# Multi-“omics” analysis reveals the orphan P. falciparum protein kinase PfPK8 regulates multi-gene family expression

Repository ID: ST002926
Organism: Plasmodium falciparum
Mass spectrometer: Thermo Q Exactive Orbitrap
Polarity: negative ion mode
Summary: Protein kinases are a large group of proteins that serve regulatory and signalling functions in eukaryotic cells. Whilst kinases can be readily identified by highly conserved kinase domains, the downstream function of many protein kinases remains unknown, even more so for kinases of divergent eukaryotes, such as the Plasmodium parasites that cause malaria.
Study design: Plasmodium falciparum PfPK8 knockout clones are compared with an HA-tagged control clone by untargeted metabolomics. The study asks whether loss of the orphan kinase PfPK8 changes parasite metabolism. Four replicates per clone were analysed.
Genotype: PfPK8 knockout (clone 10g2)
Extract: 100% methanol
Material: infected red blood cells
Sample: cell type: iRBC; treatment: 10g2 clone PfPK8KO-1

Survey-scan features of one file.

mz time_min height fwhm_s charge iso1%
524.299 4.27 3.9e5 14 1 25
850.612 4.27 2.9e5 178 - -
689.494 4.27 1.8e5 45 - -
722.514 4.27 1.4e5 23 - -
729.528 4.27 1.0e5 17 - -
177.121 4.27 1.0e5 5 - -
413.197 4.29 2.2e5 28 1 21
337.331 4.29 1.6e5 49 - -
299.150 4.29 1.1e5 9 - -
145.051 4.30 1.3e5 8 - -
287.186 4.30 1.1e5 13 - -
179.057 4.30 9.1e4 5 - -
597.305 4.32 4.5e5 13 1 35
112.977 4.32 2.9e5 15 - -
183.103 4.32 1.5e5 8 - -
241.145 4.33 2.5e5 12 - -
91.022 4.33 2.1e5 11 - -
225.113 4.33 8.3e4 5 - -
257.139 4.35 4.7e5 12 1 20
313.238 4.35 4.4e5 10 1 22
156.116 4.35 2.8e5 8 2 14
233.155 4.35 2.7e5 51 - -
301.166 4.35 2.1e5 29 1 23
283.290 4.35 1.8e5 9 - -
296.259 4.35 1.4e5 21 - -
193.051 4.35 1.4e5 7 - -
619.290 4.35 1.2e5 7 - -
800.547 4.35 8.8e4 6 - -
830.554 4.35 8.6e4 14 - -
281.272 4.35 5.7e4 12 - -
135.945 4.36 1.4e5 31 - -
90.953 4.36 1.1e5 5 - -
404.761 4.36 9.2e4 14 - -
231.160 4.38 9.6e4 6 - -
355.249 4.38 8.2e4 7 - -
229.181 4.39 1.2e5 11 - -
735.531 4.39 1.2e5 21 - -
820.410 4.39 8.1e4 9 - -
273.171 4.41 1.0e5 19 - -
851.615 4.41 8.3e4 17 - -
94.291 4.41 7.7e4 7 - -
813.547 4.41 7.6e4 8 - -
113.061 4.41 7.3e4 10 - -
119.050 4.43 7.2e4 8 - -
571.289 4.44 2.3e5 12 1 34
231.124 4.44 8.6e4 12 - -
112.994 4.46 2.8e5 7 - -
255.261 4.46 2.3e5 8 - -
255.197 4.46 2.2e5 5 - -
283.297 4.46 1.9e5 16 - -
206.163 4.46 1.6e5 31 - -
285.135 4.46 9.2e4 14 - -
112.999 4.46 7.9e4 24 - -
173.118 4.47 2.5e5 14 - -
282.280 4.47 1.2e5 28 - -
164.072 4.47 1.2e5 9 - -
838.558 4.47 9.1e4 9 - -
269.139 4.47 6.4e4 14 - -
208.062 4.49 3.9e5 9 - -
149.108 4.49 2.7e5 10 - -
125.097 4.49 1.2e5 7 - -
137.941 4.49 8.4e4 7 - -
299.223 4.50 4.3e5 10 1 24
243.124 4.50 4.1e5 14 1 18
224.093 4.50 2.6e5 9 - -
211.098 4.50 1.6e5 8 - -
90.953 4.50 8.4e4 7 - -
830.594 4.50 7.5e4 10 - -
311.140 4.50 7.5e4 9 - -
401.291 4.50 7.1e4 9 - -
644.599 4.50 6.9e4 4 - -
763.564 4.52 4.6e5 37 - -
187.007 4.52 2.7e5 26 - -
215.165 4.52 1.3e5 11 - -
283.206 4.52 8.6e4 8 - -
837.546 4.52 7.9e4 19 - -
103.040 4.52 7.3e4 8 - -
101.024 4.52 6.3e4 6 - -
311.236 4.52 6.3e4 7 - -
367.224 4.52 6.2e4 13 - -
227.129 4.53 2.9e5 13 - -
217.144 4.53 8.4e4 11 - -
116.960 4.53 6.2e4 11 - -
163.076 4.55 2.6e5 10 1 8
94.068 4.55 6.5e4 14 - -
651.522 4.55 5.8e4 5 - -
112.978 4.56 2.5e5 8 - -
296.296 4.56 9.4e4 18 - -
341.233 4.56 8.8e4 14 - -
327.217 4.56 8.4e4 14 - -
284.114 4.56 7.6e4 7 - -
697.481 4.56 5.7e4 9 - -
226.181 4.58 9.1e4 13 - -
379.753 4.58 8.0e4 10 - -
439.257 4.58 7.2e4 6 - -
217.108 4.59 1.3e5 14 - -
647.618 4.59 1.2e5 6 - -
271.119 4.59 1.1e5 15 - -
500.278 4.59 1.0e5 12 - -
90.953 4.59 8.3e4 6 - -
860.538 4.59 5.9e4 13 - -
88.040 4.59 5.6e4 13 - -
201.077 4.59 5.6e4 22 - -
770.505 4.61 7.3e4 12 - -
874.677 4.61 7.0e4 12 - -
386.238 4.62 1.7e5 19 - -
239.140 4.62 5.8e4 9 - -
583.345 4.64 1.1e5 12 - -
701.508 4.64 1.0e5 30 - -
197.082 4.64 7.5e4 6 - -
142.602 4.64 7.1e4 9 - -
498.264 4.64 6.3e4 4 - -
391.754 4.64 6.2e4 14 - -
985.747 4.64 5.5e4 12 - -
229.108 4.66 4.8e5 13 1 13
142.100 4.66 3.6e5 9 - -
112.977 4.66 2.5e5 6 - -
159.103 4.66 1.1e5 16 - -
155.108 4.66 7.3e4 16 - -
94.292 4.66 6.6e4 168 - -
609.475 4.66 6.6e4 6 - -
867.561 4.66 6.5e4 13 - -
875.685 4.66 6.4e4 31 - -
111.082 4.66 6.2e4 6 - -
813.547 4.66 5.9e4 9 - -
236.106 4.66 5.8e4 7 - -
584.357 4.67 2.9e5 16 1 33
201.150 4.67 1.2e5 8 - -
644.599 4.67 7.5e4 18 - -
582.342 4.69 3.4e5 13 - -
242.176 4.69 2.8e5 9 - -
271.167 4.69 1.7e5 9 - -
791.533 4.69 1.3e5 13 - -
163.105 4.69 9.0e4 7 - -
90.953 4.69 8.7e4 14 - -
394.271 4.69 8.1e4 9 - -
257.103 4.69 7.2e4 8 - -
570.379 4.69 7.0e4 7 - -
283.207 4.69 6.2e4 12 - -
478.294 4.70 3.7e5 15 1 27
89.024 4.70 1.8e5 76 - -
476.278 4.70 1.8e5 11 1 31
254.249 4.70 1.4e5 83 - -
568.362 4.70 1.3e5 14 1 27
474.262 4.70 1.3e5 8 1 21
580.326 4.70 1.3e5 12 - -
404.761 4.70 1.0e5 12 - -
722.513 4.70 8.8e4 5 - -
833.578 4.70 6.7e4 8 - -
98.967 4.70 6.6e4 6 - -
239.129 4.70 5.1e4 7 - -
448.307 4.72 2.8e5 10 1 42
480.309 4.72 1.7e5 12 1 19
221.155 4.72 7.9e4 7 - -
268.083 4.72 7.7e4 5 - -
255.277 4.72 7.0e4 7 - -
541.335 4.72 6.9e4 7 - -
277.144 4.72 6.3e4 16 - -
107.997 4.72 6.1e4 4 - -
758.502 4.72 5.5e4 11 - -
391.285 4.73 1.6e5 8 - -
203.129 4.73 1.2e5 10 - -
153.092 4.73 7.1e4 11 - -
112.973 4.73 7.0e4 37 - -
464.314 4.73 6.6e4 5 - -
436.283 4.73 6.3e4 9 - -
213.114 4.75 4.1e5 8 1 15
452.280 4.75 4.1e5 9 1 27
214.145 4.75 1.5e5 8 - -
255.114 4.75 1.1e5 8 - -
526.317 4.76 3.2e5 8 1 22
112.977 4.76 3.0e5 5 - -
540.331 4.76 2.8e5 12 - -
219.175 4.76 1.4e5 215 - -
243.171 4.76 1.2e5 7 - -
245.139 4.76 9.9e4 14 - -
809.575 4.76 8.8e4 15 - -
331.188 4.76 8.6e4 5 - -
149.090 4.76 8.1e4 6 - -
361.198 4.76 7.5e4 5 - -
183.066 4.76 7.1e4 7 - -
135.092 4.78 3.8e5 7 - -
178.051 4.78 3.7e5 7 - -
336.654 4.78 2.2e5 5 - -
542.347 4.78 2.0e5 9 1 34
154.088 4.78 1.7e5 6 - -
187.134 4.78 1.7e5 4 - -
648.337 4.78 1.6e5 6 - -
674.316 4.78 1.6e5 6 - -
590.294 4.78 1.4e5 5 - -
231.124 4.78 1.2e5 5 - -
193.100 4.78 1.1e5 5 - -
240.088 4.78 1.1e5 7 - -
485.262 4.78 9.2e4 5 - -
183.103 4.78 7.9e4 7 - -
300.193 4.78 7.8e4 7 - -
155.072 4.78 7.2e4 15 - -
237.125 4.80 4.8e5 8 1 12
408.226 4.80 4.1e5 6 - -
199.098 4.80 3.7e5 7 - -
128.084 4.80 3.3e5 5 - -
254.698 4.80 3.1e5 7 - -
384.845 4.80 3.0e5 5 3 97
411.275 4.80 2.7e5 5 2 53
264.117 4.80 2.6e5 5 - -
343.662 4.80 2.3e5 3 2 45
596.403 4.80 2.1e5 6 - -
189.113 4.80 1.9e5 6 - -
380.175 4.80 1.8e5 5 - -
286.177 4.80 1.8e5 4 - -
509.747 4.80 1.5e5 4 - -
145.087 4.80 1.3e5 9 - -
97.066 4.80 1.3e5 6 - -
127.077 4.80 1.3e5 5 - -
504.218 4.80 1.2e5 5 - -
254.103 4.80 1.2e5 4 - -
467.325 4.80 1.2e5 8 - -
203.093 4.80 1.2e5 7 - -
241.108 4.80 1.2e5 7 - -
330.203 4.80 1.1e5 6 - -
212.614 4.80 1.0e5 4 - -
213.077 4.80 1.0e5 8 - -
134.061 4.80 9.6e4 7 - -
152.535 4.80 9.4e4 4 - -
315.181 4.80 9.2e4 5 - -
199.061 4.80 8.8e4 8 - -
141.056 4.80 8.5e4 5 - -
316.168 4.80 8.1e4 5 - -
445.700 4.81 4.9e5 7 2 56
597.386 4.81 4.6e5 5 1 30
381.178 4.81 4.5e5 6 2 70
424.221 4.81 4.2e5 6 1 10
201.077 4.81 4.2e5 6 - -
272.162 4.81 4.1e5 6 - -
413.241 4.81 4.1e5 5 - -
407.280 4.81 3.9e5 6 1 42
431.251 4.81 3.8e5 6 1 28
599.305 4.81 3.7e5 6 1 43
394.210 4.81 3.7e5 6 - -
688.333 4.81 3.5e5 6 1 45
187.061 4.81 3.5e5 6 - -
483.318 4.81 3.5e5 7 - -
438.236 4.81 3.5e5 6 - -
229.156 4.81 3.4e5 7 - -
121.077 4.81 3.4e5 4 - -
763.363 4.81 3.3e5 6 - -
143.071 4.81 3.2e5 13 - -
356.219 4.81 3.2e5 5 - -
440.252 4.81 3.2e5 8 - -
1096.475 4.81 3.1e5 6 1 55
525.236 4.81 3.1e5 6 1 38
665.327 4.81 2.9e5 7 - -
242.139 4.81 2.7e5 7 - -
238.072 4.81 2.6e5 6 - -
241.145 4.81 2.6e5 6 2 41
536.237 4.81 2.6e5 5 - -
366.215 4.81 2.6e5 6 - -
423.225 4.81 2.2e5 5 - -
271.155 4.81 2.2e5 5 - -
585.288 4.81 2.1e5 6 - -
257.139 4.81 1.9e5 6 - -
173.118 4.81 1.9e5 5 - -
285.171 4.81 1.8e5 5 - -
114.069 4.81 1.8e5 5 - -
299.187 4.81 1.7e5 6 - -
660.281 4.81 1.6e5 4 - -
761.357 4.81 1.6e5 6 1 31
575.291 4.81 1.6e5 5 - -
175.098 4.81 1.6e5 4 - -
245.104 4.81 1.5e5 7 - -
282.122 4.81 1.4e5 3 - -
171.066 4.81 1.4e5 6 - -
725.327 4.81 1.3e5 6 2 94
357.648 4.81 1.3e5 4 - -
230.140 4.81 1.2e5 6 - -
488.274 4.81 1.1e5 6 - -
227.092 4.81 1.1e5 6 - -
377.183 4.81 1.0e5 6 - -
267.615 4.81 1.0e5 5 - -
178.097 4.81 1.0e5 4 - -
426.236 4.81 9.7e4 5 - -
723.506 4.81 9.5e4 9 - -
710.481 4.81 9.2e4 8 - -
169.087 4.81 8.8e4 7 - -
215.139 4.81 8.5e4 8 - -
202.109 4.81 8.3e4 6 - -
530.233 4.81 7.0e4 11 - -
369.251 4.83 3.4e5 11 1 25
145.051 4.83 3.2e5 14 - -
892.406 4.83 3.0e5 7 1 56
241.156 4.83 3.0e5 10 - -
228.124 4.83 2.2e5 7 - -
470.225 4.83 2.0e5 7 - -
311.131 4.83 1.8e5 6 - -
306.077 4.83 1.7e5 7 - -
357.203 4.83 1.6e5 6 - -
157.051 4.83 1.5e5 10 - -
584.237 4.83 1.1e5 5 - -
189.077 4.83 1.0e5 6 - -
259.119 4.83 9.7e4 6 - -
343.199 4.83 9.4e4 5 - -
155.035 4.83 8.7e4 8 - -
726.371 4.83 8.1e4 6 - -
249.123 4.83 7.5e4 10 - -
715.469 4.84 2.6e5 7 - -
469.278 4.84 1.4e5 6 - -
152.072 4.84 1.3e5 15 - -
170.082 4.84 1.3e5 22 - -
227.140 4.84 1.3e5 20 - -
113.024 4.84 1.1e5 10 - -
369.189 4.84 1.0e5 6 - -
131.071 4.84 9.2e4 8 - -
484.303 4.84 9.2e4 6 - -
564.316 4.84 8.5e4 6 - -
186.114 4.84 7.8e4 3 - -
144.067 4.86 1.8e5 88 - -
762.513 4.86 1.1e5 6 - -
169.051 4.86 7.1e4 8 - -
255.205 4.87 1.1e5 9 - -
211.145 4.87 5.6e4 34 - -
190.054 4.89 2.6e5 19 - -
226.165 4.89 1.8e5 28 - -
143.035 4.90 1.2e5 17 - -
781.543 4.90 6.9e4 7 - -
90.953 4.90 6.7e4 52 - -
179.059 4.90 6.7e4 4 - -
147.030 4.90 6.6e4 15 - -
874.675 4.90 6.4e4 6 - -
672.470 4.90 5.6e4 7 - -
255.196 4.90 5.5e4 8 - -
752.522 4.90 5.3e4 12 - -
161.046 4.90 5.2e4 5 - -
743.485 4.90 5.1e4 20 - -
87.045 4.92 1.3e5 26 - -
359.125 4.92 9.6e4 8 - -
405.228 4.92 6.3e4 11 - -
224.166 4.92 6.0e4 8 - -
803.565 4.92 5.9e4 23 - -
404.762 4.92 5.4e4 9 - -
173.046 4.93 9.9e4 37 - -
201.124 4.95 1.9e5 18 - -
158.082 4.95 6.2e4 13 - -
697.481 4.97 6.5e4 16 - -
231.135 4.97 6.4e4 13 - -
639.518 4.97 5.7e4 23 - -
729.528 4.97 5.5e4 26 - -
205.607 4.98 8.7e4 16 - -
412.220 5.00 2.6e5 17 1 21
169.098 5.00 2.2e5 94 - -
401.183 5.01 5.1e4 11 - -
119.050 5.03 7.1e4 25 - -
103.015 5.03 6.1e4 21 - -
308.125 5.04 4.0e5 21 1 22
149.010 5.04 7.1e4 9 - -
392.761 5.04 5.0e4 11 - -
713.496 5.06 2.9e5 142 - -
761.528 5.06 1.2e5 55 - -
99.009 5.06 9.0e4 11 - -
267.146 5.08 1.4e5 37 - -
785.518 5.09 6.0e4 20 - -
243.135 5.11 1.0e5 33 - -
758.572 5.11 7.0e4 8 - -
824.588 5.11 5.5e4 7 - -
453.211 5.12 5.9e4 12 - -
727.519 5.12 5.4e4 10 - -
778.568 5.14 8.7e4 36 - -
375.189 5.14 6.8e4 13 - -
820.408 5.14 5.9e4 18 - -
1012.768 5.14 5.2e4 14 1 97
838.555 5.15 5.0e4 9 - -
164.035 5.17 2.8e5 116 - -
830.590 5.17 7.0e4 27 - -
417.199 5.18 2.0e5 45 1 22
283.231 5.18 9.4e4 53 - -
354.053 5.18 8.9e4 39 - -
283.277 5.18 7.8e4 13 - -
120.046 5.20 5.1e4 22 - -
896.603 5.22 6.5e4 29 - -
255.197 5.23 6.0e4 10 - -
208.096 5.23 5.3e4 26 - -
404.761 5.23 5.2e4 9 - -
373.064 5.26 5.4e4 6 - -
357.089 5.29 8.2e4 19 - -
722.513 5.29 6.9e4 23 - -
329.250 5.29 5.0e4 5 - -
314.079 5.31 1.1e5 39 - -
830.599 5.36 9.1e4 9 - -
686.479 5.37 5.1e4 7 - -
315.076 5.42 6.0e4 9 - -
828.574 5.42 5.1e4 18 - -
131.035 5.45 7.8e4 43 - -
241.056 5.47 7.8e4 34 - -
722.513 5.47 6.7e4 50 1 72
341.183 5.48 2.3e5 39 1 25
255.270 5.50 6.7e4 23 - -
138.056 5.51 1.7e5 26 - -
283.290 5.55 6.5e4 14 - -
373.173 5.55 6.5e4 40 - -
143.035 5.55 5.3e4 7 - -
255.261 5.56 1.1e5 20 - -
